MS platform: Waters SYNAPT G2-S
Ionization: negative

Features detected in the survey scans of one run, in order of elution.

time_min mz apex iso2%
11.26 216.853 1.6e2 -
11.26 423.987 1.1e2 -
11.28 133.052 1.8e2 -
11.28 122.035 1.7e2 -
11.28 347.149 1.7e2 -
11.28 310.106 1.6e2 -
11.28 161.083 1.3e2 -
11.28 197.962 8.8e1 -
11.30 306.919 2.1e2 -
11.30 838.597 1.6e2 -
11.30 251.994 1.3e2 -
11.31 124.946 2.0e2 -
11.31 332.920 1.4e2 -
11.33 316.948 2.3e2 -
11.33 723.583 2.1e2 -
11.33 129.975 2.0e2 -
11.33 144.058 1.7e2 -
11.33 116.025 1.4e2 -
11.33 142.995 1.3e2 -
11.35 170.938 8.8e1 -
11.38 163.062 1.1e2 -
11.38 183.977 1.1e2 -
11.38 135.045 7.9e1 -
11.39 211.965 1.6e2 -
11.39 400.908 1.2e2 -
11.41 778.522 2.0e2 -
11.41 904.564 1.9e2 -
11.41 180.955 1.8e2 -
11.41 220.955 9.2e1 -
11.43 225.003 2.2e2 -
11.43 238.836 1.6e2 -
11.43 194.905 1.1e2 -
11.45 159.068 1.1e2 -
11.45 259.996 1.1e2 -
11.46 146.966 1.7e2 -
11.46 367.159 1.7e2 -
11.46 459.217 1.6e2 -
11.46 299.147 1.0e2 -
11.48 209.081 2.2e2 -
11.48 193.966 1.7e2 -
11.48 257.027 1.5e2 -
11.48 244.976 1.5e2 -
11.48 409.310 1.1e2 -
11.50 838.592 1.5e2 -
11.50 248.971 1.5e2 -
11.51 322.046 1.9e2 -
11.53 153.019 2.4e2 -
11.53 143.035 1.7e2 -
11.53 286.989 1.4e2 -
11.53 440.956 1.2e2 -
11.56 232.977 2.2e2 -
11.56 377.250 1.7e2 -
11.56 173.999 1.5e2 -
11.56 379.155 1.4e2 -
11.56 254.958 1.3e2 -
11.58 365.139 1.6e2 -
11.58 135.067 1.3e2 -
11.59 200.996 2.3e2 -
11.59 230.978 1.1e2 -
11.59 696.551 1.1e2 -
11.61 158.047 1.7e2 -
11.61 342.145 1.3e2 -
11.61 173.082 1.3e2 -
11.61 341.004 1.1e2 -
11.63 163.063 1.6e2 -
11.65 465.215 2.2e2 -
11.65 248.957 1.9e2 -
11.65 264.935 1.9e2 -
11.66 207.983 1.5e2 -
11.66 136.892 1.4e2 -
11.66 355.196 9.3e1 -
11.68 183.951 2.2e2 -
11.68 543.215 1.8e2 -
11.68 377.243 1.6e2 -
11.68 166.956 1.5e2 -
11.68 109.040 1.3e2 -
11.68 186.114 1.2e2 -
11.70 336.910 1.8e2 -
11.70 479.188 1.8e2 -
11.70 337.039 1.5e2 -
11.70 429.159 1.4e2 -
11.70 452.277 1.0e2 -
11.71 378.156 2.4e2 -
11.71 377.141 2.3e2 -
11.71 506.198 2.1e2 -
11.71 198.948 1.8e2 -
11.71 509.243 1.7e2 -
11.71 178.051 1.7e2 -
11.71 351.140 1.6e2 -
11.71 528.244 1.0e2 -
11.74 415.168 2.0e2 -
11.74 141.940 1.6e2 -
11.74 326.187 1.5e2 -
11.76 481.302 1.7e2 -
11.78 248.974 1.1e2 -
11.78 393.103 1.1e2 -
11.79 306.922 1.3e2 -
11.79 157.012 1.2e2 -
11.81 157.052 2.1e2 -
11.81 369.171 1.7e2 -
11.81 143.036 1.5e2 -
11.81 225.054 1.5e2 -
11.81 597.299 1.2e2 -
11.83 257.028 1.7e2 -
11.83 308.197 1.3e2 -
11.83 167.938 1.1e2 -
11.85 316.947 2.2e2 -
11.85 163.063 1.4e2 -
11.85 129.976 1.2e2 -
11.86 179.951 1.8e2 -
11.86 160.018 1.3e2 -
11.86 174.079 1.2e2 -
11.86 193.965 1.2e2 -
11.86 216.855 1.0e2 -
11.86 617.363 1.0e2 -
11.88 153.019 1.9e2 -
11.88 251.996 1.3e2 -
11.93 337.041 2.3e2 -
11.93 161.083 1.9e2 -
11.93 433.239 1.7e2 -
11.93 313.176 1.5e2 -
11.93 119.049 1.4e2 -
11.94 286.987 1.9e2 -
11.94 244.975 1.5e2 -
11.96 296.949 2.1e2 -
11.96 411.351 1.7e2 -
11.96 101.933 1.2e2 -
11.96 194.972 1.2e2 -
11.96 118.041 9.9e1 -
11.98 173.997 2.0e2 -
11.98 213.014 1.8e2 -
11.98 323.168 1.2e2 -
11.99 255.237 1.1e2 -
12.01 218.986 2.2e2 -
12.01 198.945 2.0e2 -
12.01 215.003 1.5e2 -
12.01 466.309 1.3e2 -
12.03 200.860 1.6e2 -
12.05 440.958 2.3e2 -
12.05 306.920 1.8e2 -
12.05 491.362 1.4e2 -
12.05 400.911 1.3e2 -
12.06 327.128 2.4e2 -
12.06 116.025 2.3e2 -
12.06 206.966 2.1e2 -
12.06 174.078 1.4e2 -
12.08 439.961 1.4e2 -
12.11 186.114 1.6e2 -
12.11 122.035 1.4e2 -
12.11 136.051 1.3e2 -
12.13 384.192 2.1e2 -
12.13 179.951 1.7e2 -
12.13 166.955 1.2e2 -
12.13 194.974 1.1e2 -
12.14 571.294 1.3e2 -
12.16 308.199 2.2e2 -
12.16 322.046 2.0e2 -
12.16 123.056 1.1e2 -
12.16 199.005 1.0e2 -
12.18 296.947 1.8e2 -
12.19 157.011 2.0e2 -
12.19 184.948 1.5e2 -
12.19 225.053 1.5e2 -
12.19 163.062 1.4e2 -
12.19 454.951 1.2e2 -
12.25 466.306 1.7e2 -
12.25 465.298 1.5e2 -
12.26 286.988 2.2e2 -
12.26 295.055 1.6e2 -
12.26 370.949 1.4e2 -
12.26 409.316 1.4e2 -
12.26 335.190 1.4e2 -
12.26 485.285 1.3e2 -
12.26 196.966 1.2e2 -
12.29 455.266 2.4e2 -
12.29 144.044 1.6e2 -
12.29 369.175 1.5e2 -
12.29 338.208 1.4e2 -
12.29 199.007 9.1e1 -
12.33 348.999 1.4e2 -
12.33 193.966 1.0e2 -
12.34 213.976 1.9e2 -
12.34 136.051 1.2e2 -
12.36 695.545 2.3e2 -
12.36 182.048 1.3e2 -
12.38 438.977 2.4e2 -
12.38 695.555 2.0e2 -
12.38 179.951 1.3e2 -
12.38 491.346 1.2e2 -
12.38 142.996 7.6e1 -
12.39 118.925 1.8e2 -
12.39 392.230 1.7e2 -
12.39 681.531 1.3e2 -
12.41 232.977 1.4e2 -
12.43 122.035 2.1e2 -
12.43 187.100 1.8e2 -
12.43 204.039 1.4e2 -
12.43 171.067 9.8e1 -
12.45 248.958 2.3e2 -
12.45 117.929 1.7e2 -
12.45 424.985 1.1e2 -
12.47 129.975 2.1e2 -
12.47 417.238 1.9e2 -
12.47 244.978 1.2e2 -
12.49 257.027 2.3e2 -
12.49 337.042 1.7e2 -
12.49 180.956 1.0e2 -
12.51 158.047 2.3e2 -
12.51 255.233 2.2e2 -
12.51 322.895 2.0e2 -
12.51 416.228 1.9e2 -
12.51 384.193 1.6e2 -
12.53 333.136 1.9e2 -
12.53 433.236 1.5e2 -
12.53 235.101 1.4e2 -
12.54 264.935 2.1e2 -
12.54 383.141 1.4e2 -
12.54 102.956 1.1e2 -
12.56 194.974 2.1e2 -
12.56 369.175 1.2e2 -
12.56 377.072 1.1e2 -
12.56 170.047 7.7e1 -
12.58 294.181 2.1e2 -
12.58 310.176 1.6e2 -
12.58 335.027 1.5e2 -
12.59 295.053 1.4e2 -
12.61 129.975 2.2e2 -
12.61 181.023 2.0e2 -
12.61 198.945 1.7e2 -
12.61 667.516 1.3e2 -
12.61 225.003 1.1e2 -
12.63 201.496 1.9e2 -
12.63 296.946 1.5e2 -
12.63 311.027 9.8e1 -
12.66 125.098 1.8e2 -
12.66 286.989 1.5e2 -
12.66 141.940 1.2e2 -
12.66 269.044 1.0e2 -
12.66 421.225 1.0e2 -
12.66 123.937 8.9e1 -
12.67 279.234 1.6e2 -
12.67 107.037 1.2e2 -
12.69 179.035 1.0e2 -
12.71 215.002 2.1e2 -
12.71 454.953 2.0e2 -
12.71 179.951 1.7e2 -
12.71 328.185 1.6e2 -
12.71 323.040 1.4e2 -
12.73 183.011 2.1e2 -
12.73 149.994 2.0e2 -
12.73 267.143 1.4e2 -
12.73 117.929 1.4e2 -
12.73 599.321 1.2e2 -
12.74 264.936 1.9e2 -
12.76 332.925 2.2e2 -
12.76 118.926 1.8e2 -
12.76 188.093 7.6e1 -
12.78 228.979 2.3e2 -
12.78 440.957 1.8e2 -
12.81 377.248 1.5e2 -
12.81 183.004 1.3e2 -
12.81 432.042 1.1e2 -
12.81 286.987 1.0e2 -
12.81 186.115 9.1e1 -
12.84 483.274 2.4e2 -
12.86 296.949 1.8e2 -
12.86 322.895 1.7e2 -
12.86 361.165 9.7e1 -
12.89 194.973 1.7e2 -
12.89 183.979 1.5e2 -
12.89 173.957 1.2e2 -
12.91 327.183 2.3e2 -
12.91 138.020 1.3e2 -
12.93 148.051 2.0e2 -
12.93 653.501 1.9e2 -
12.93 377.071 1.1e2 -
12.94 183.951 1.6e2 -
12.94 225.003 1.5e2 -
12.94 159.067 1.2e2 -
12.96 336.908 1.9e2 -
12.96 407.190 1.2e2 -
12.96 179.035 1.2e2 -
12.96 450.922 8.3e1 -
12.98 110.036 1.2e2 -
12.98 231.015 1.1e2 -
12.99 351.052 1.0e2 -
12.99 161.047 8.5e1 -
13.02 341.145 2.3e2 -
13.02 356.162 1.7e2 -
13.02 141.940 1.7e2 -
13.04 395.249 2.0e2 -
13.04 103.015 1.6e2 -
13.04 238.932 8.6e1 -
13.06 295.055 2.2e2 -
13.06 353.032 1.7e2 -
13.06 393.169 1.4e2 -
13.07 160.519 1.6e2 -
13.07 208.996 1.6e2 -
13.07 383.084 1.2e2 -
13.07 200.860 1.1e2 -
13.09 186.114 1.2e2 -
13.09 454.972 1.2e2 -
13.11 327.127 1.6e2 -
13.11 425.258 1.4e2 -
13.13 335.226 1.9e2 -
13.13 152.941 1.9e2 -
13.13 122.035 1.7e2 -
13.13 117.021 1.1e2 -
13.14 143.036 2.1e2 -
13.14 180.955 9.0e1 -
13.18 513.313 1.9e2 -
13.21 681.536 2.1e2 -
13.21 124.051 1.9e2 -
13.21 302.963 1.4e2 -
13.22 481.426 2.2e2 -
13.22 416.230 2.1e2 -
13.22 145.053 1.9e2 -
13.22 174.078 1.8e2 -
13.24 193.085 1.6e2 -
13.24 341.143 1.6e2 -
13.28 397.227 1.8e2 -
13.28 295.177 1.6e2 -
13.29 441.251 1.6e2 -
13.31 179.035 2.1e2 -
13.33 161.084 1.7e2 -
13.42 438.811 1.5e2 -
13.44 439.068 2.1e2 -
13.49 189.040 2.0e2 -
13.53 130.041 1.9e2 -
13.53 594.244 1.7e2 -
13.54 160.040 1.3e2 -
13.57 187.942 2.2e2 -
13.57 204.979 1.9e2 -
13.57 145.941 1.6e2 -
13.59 228.011 2.3e2 -
13.59 312.855 2.2e2 -
13.59 170.871 2.2e2 -
13.59 172.867 1.3e2 -
13.61 126.881 1.7e2 -
13.61 409.984 1.7e2 -
13.61 352.857 1.6e2 -
13.61 420.790 1.4e2 -
13.62 174.937 1.6e2 -
13.62 251.995 1.6e2 -
13.62 340.858 1.1e2 -
13.64 492.769 2.2e2 -
13.64 326.833 2.0e2 -
13.64 358.915 1.9e2 -
13.64 456.864 1.2e2 -
13.66 484.792 1.8e2 -
13.66 470.801 1.6e2 -
13.66 250.842 1.2e2 -
13.66 654.679 1.2e2 -
13.68 288.884 2.4e2 -
13.68 296.847 2.1e2 -
13.68 534.805 1.9e2 -
13.68 276.858 1.8e2 -
13.68 339.840 1.7e2 -
13.68 171.934 1.7e2 -
13.68 570.713 1.5e2 -
13.68 440.758 1.4e2 -
13.68 457.985 7.3e1 -
13.69 292.869 1.8e2 -
13.69 638.705 1.3e2 -
13.71 308.858 2.3e2 -
13.71 195.904 2.1e2 -
13.71 231.931 1.2e2 -
13.73 334.862 2.1e2 -
13.73 279.861 1.9e2 -
13.73 241.911 1.6e2 -
13.73 101.951 1.6e2 -
13.73 318.889 1.6e2 -
13.73 215.865 1.5e2 -
13.73 246.886 1.3e2 -
13.73 130.944 1.3e2 -
13.73 342.814 1.2e2 -
13.73 319.889 1.2e2 -
13.73 148.919 1.1e2 -
13.73 485.762 8.9e1 -
13.76 151.915 1.9e2 -
13.76 234.864 1.9e2 -
13.76 342.837 1.8e2 -
13.76 310.863 1.5e2 -
13.76 170.986 1.4e2 -
13.76 289.887 1.3e2 -
13.76 127.944 8.5e1 -
13.77 264.872 1.9e2 -
13.77 189.933 1.8e2 -
13.77 144.943 1.8e2 -
13.77 570.721 1.8e2 -
13.77 338.839 1.7e2 -
13.77 296.944 1.6e2 -
13.77 492.779 1.2e2 -
13.77 455.791 1.1e2 -
13.79 189.930 1.8e2 -
13.79 143.938 1.6e2 -
13.79 322.826 1.2e2 -
13.79 248.864 1.1e2 -
13.81 456.865 1.5e2 -
13.82 322.886 2.3e2 -
